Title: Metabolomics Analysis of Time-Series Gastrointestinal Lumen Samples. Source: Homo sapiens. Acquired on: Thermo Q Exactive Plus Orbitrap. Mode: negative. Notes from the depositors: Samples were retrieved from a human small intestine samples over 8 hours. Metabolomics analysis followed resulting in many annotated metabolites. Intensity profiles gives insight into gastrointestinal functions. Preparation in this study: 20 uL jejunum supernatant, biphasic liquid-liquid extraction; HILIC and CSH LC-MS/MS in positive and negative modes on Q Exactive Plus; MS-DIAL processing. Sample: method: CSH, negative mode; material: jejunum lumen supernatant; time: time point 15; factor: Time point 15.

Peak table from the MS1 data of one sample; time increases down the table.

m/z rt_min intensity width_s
397.284 4.40 5.3e5 4
473.383 4.40 1.6e5 2
481.344 4.40 1.5e5 2
513.290 4.41 6.1e5 3
445.367 4.41 3.0e5 3
524.376 4.41 2.4e5 3
489.315 4.41 2.4e5 3
515.287 4.41 2.0e5 2
672.603 4.41 1.7e5 3
375.302 4.41 1.5e5 3
407.313 4.42 6.5e5 3
135.034 4.42 2.6e5 5
423.308 4.42 1.6e5 3
463.342 4.43 4.3e5 3
503.332 4.43 3.6e5 3
385.331 4.43 2.5e5 2
439.304 4.43 2.2e5 3
399.281 4.43 1.7e5 3
481.345 4.43 1.1e5 2
365.341 4.43 9.1e5 3
453.312 4.43 7.7e5 3
477.357 4.43 4.9e5 3
671.600 4.43 4.4e5 3
514.293 4.43 3.2e5 3
785.687 4.43 2.0e5 2
370.243 4.43 1.7e5 2
465.325 4.43 1.6e5 3
450.313 4.43 1.3e5 4
215.009 4.45 1.4e5 6
290.904 4.46 1.2e5 5
297.997 4.46 1.4e5 3
300.911 4.47 1.2e5 2
835.533 4.48 3.0e5 2
748.554 4.48 1.1e5 2
264.016 4.48 9.8e4 5
212.020 4.48 9.6e5 8
211.226 4.48 2.3e5 6
215.081 4.48 9.6e4 3
291.007 4.49 1.8e5 10
753.541 4.49 1.1e5 5
